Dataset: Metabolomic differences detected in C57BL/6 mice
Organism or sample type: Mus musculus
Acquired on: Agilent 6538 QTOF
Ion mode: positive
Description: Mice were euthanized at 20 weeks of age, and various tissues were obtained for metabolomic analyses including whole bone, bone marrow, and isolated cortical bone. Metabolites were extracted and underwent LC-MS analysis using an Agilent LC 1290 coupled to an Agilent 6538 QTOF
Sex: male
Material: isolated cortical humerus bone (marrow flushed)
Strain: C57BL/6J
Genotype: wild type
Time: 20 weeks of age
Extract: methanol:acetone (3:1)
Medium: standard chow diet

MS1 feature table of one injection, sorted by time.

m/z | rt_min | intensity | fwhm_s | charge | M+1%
201.226 | 5.00 | 6.4e3 | 8 | - | -
118.120 | 5.00 | 6.0e3 | 11 | - | -
145.166 | 5.00 | 5.7e3 | 11 | - | -
245.950 | 5.00 | 5.6e3 | 14 | - | -
465.342 | 5.00 | 4.3e3 | 8 | - | -
612.003 | 5.00 | 3.8e3 | 8 | - | -
642.168 | 5.00 | 3.5e3 | 12 | - | -
590.023 | 5.00 | 3.4e3 | 5 | - | -
436.965 | 5.00 | 3.2e3 | 11 | - | -
392.943 | 5.00 | 3.1e3 | 10 | - | -
142.082 | 5.00 | 2.9e3 | 15 | - | -
175.150 | 5.00 | 2.9e3 | 12 | - | -
552.008 | 5.00 | 2.8e3 | 10 | - | -
627.979 | 5.00 | 2.7e3 | 7 | - | -
186.190 | 5.00 | 2.6e3 | 8 | - | -
574.049 | 5.00 | 2.5e3 | 7 | - | -
514.311 | 5.00 | 2.3e3 | 10 | - | -
460.262 | 5.00 | 1.9e3 | 33 | - | -
759.000 | 5.00 | 1.9e3 | 7 | - | -
797.004 | 5.00 | 1.7e3 | 8 | - | -
643.367 | 5.00 | 1.6e3 | 5 | - | -
223.966 | 5.00 | 1.5e3 | 7 | - | -
507.990 | 5.00 | 1.5e3 | 7 | - | -
502.315 | 5.00 | 1.4e3 | 11 | - | -
140.124 | 5.00 | 1.3e3 | 8 | - | -
207.992 | 5.02 | 6.3e3 | 10 | - | -
399.006 | 5.02 | 4.9e3 | 11 | - | -
271.960 | 5.02 | 4.2e3 | 12 | - | -
270.060 | 5.02 | 3.7e3 | 29 | - | -
664.157 | 5.02 | 2.4e3 | 10 | - | -
174.993 | 5.02 | 2.0e3 | 12 | - | -
796.513 | 5.02 | 1.9e3 | 7 | - | -
512.097 | 5.02 | 1.7e3 | 14 | - | -
311.021 | 5.02 | 1.6e3 | 8 | - | -
527.064 | 5.02 | 1.6e3 | 10 | - | -
685.313 | 5.02 | 1.5e3 | 19 | - | -
765.068 | 5.02 | 1.2e3 | 10 | - | -
355.043 | 5.04 | 5.9e3 | 10 | - | -
261.128 | 5.04 | 5.4e3 | 138 | - | -
195.972 | 5.04 | 3.3e3 | 10 | - | -
371.011 | 5.04 | 3.2e3 | 8 | - | -
526.186 | 5.04 | 2.4e3 | 11 | - | -
176.141 | 5.04 | 2.1e3 | 33 | - | -
494.249 | 5.04 | 1.9e3 | 10 | - | -
680.125 | 5.04 | 1.8e3 | 7 | - | -
732.400 | 5.04 | 1.7e3 | 14 | - | -
979.516 | 5.04 | 1.5e3 | 8 | - | -
266.068 | 5.04 | 1.5e3 | 18 | - | -
721.551 | 5.04 | 1.4e3 | 19 | - | -
570.214 | 5.06 | 8.8e3 | 8 | 1 | 22
501.255 | 5.06 | 4.6e3 | 11 | 2 | 62
488.229 | 5.06 | 3.5e3 | 14 | - | -
868.538 | 5.06 | 2.2e3 | 11 | 1 | 69
718.434 | 5.06 | 2.1e3 | 7 | 2 | 83
282.043 | 5.06 | 1.9e3 | 20 | - | -
359.210 | 5.06 | 1.4e3 | 8 | - | -
361.177 | 5.06 | 1.2e3 | 12 | - | -
758.406 | 5.06 | 1.2e3 | 12 | - | -
144.045 | 5.09 | 8.2e3 | 11 | - | -
511.091 | 5.09 | 5.4e3 | 18 | - | -
114.891 | 5.09 | 4.3e3 | 22 | - | -
198.125 | 5.09 | 2.6e3 | 10 | - | -
356.998 | 5.09 | 1.8e3 | 11 | - | -
296.289 | 5.09 | 1.6e3 | 31 | - | -
495.123 | 5.11 | 8.4e3 | 23 | - | -
166.128 | 5.11 | 7.7e3 | 102 | - | -
332.034 | 5.11 | 5.7e3 | 31 | - | -
425.748 | 5.11 | 4.9e3 | 8 | - | -
106.062 | 5.11 | 2.8e3 | 31 | - | -
242.039 | 5.11 | 2.7e3 | 15 | - | -
409.276 | 5.11 | 2.4e3 | 12 | - | -
444.199 | 5.11 | 1.9e3 | 5 | - | -
884.528 | 5.11 | 1.8e3 | 23 | 1 | 85
474.283 | 5.11 | 1.6e3 | 14 | - | -
422.096 | 5.11 | 1.5e3 | 11 | - | -
181.958 | 5.11 | 1.5e3 | 7 | - | -
886.538 | 5.11 | 1.4e3 | 11 | - | -
461.263 | 5.11 | 1.3e3 | 23 | - | -
582.285 | 5.11 | 1.3e3 | 8 | - | -
569.052 | 5.11 | 1.2e3 | 14 | - | -
165.985 | 5.13 | 7.8e3 | 10 | - | -
856.534 | 5.13 | 5.4e3 | 7 | 1 | 59
556.199 | 5.13 | 5.2e3 | 11 | 1 | 30
828.502 | 5.13 | 5.2e3 | 8 | - | -
750.421 | 5.13 | 4.4e3 | 10 | 2 | 69
417.237 | 5.13 | 3.6e3 | 11 | 2 | 47
739.949 | 5.13 | 2.1e3 | 16 | - | -
341.023 | 5.13 | 2.0e3 | 10 | - | -
211.993 | 5.13 | 1.8e3 | 11 | - | -
307.034 | 5.13 | 1.3e3 | 12 | - | -
742.430 | 5.16 | 6.4e3 | 11 | 2 | 80
148.110 | 5.16 | 5.7e3 | 93 | - | -
395.097 | 5.16 | 2.8e3 | 26 | - | -
107.070 | 5.16 | 2.3e3 | 20 | - | -
882.513 | 5.16 | 2.1e3 | 26 | 1 | 60
439.761 | 5.16 | 2.1e3 | 12 | - | -
769.538 | 5.16 | 2.0e3 | 11 | - | -
190.011 | 5.16 | 1.4e3 | 23 | - | -
553.079 | 5.16 | 1.2e3 | 27 | - | -
858.514 | 5.18 | 6.1e3 | 22 | 1 | 65
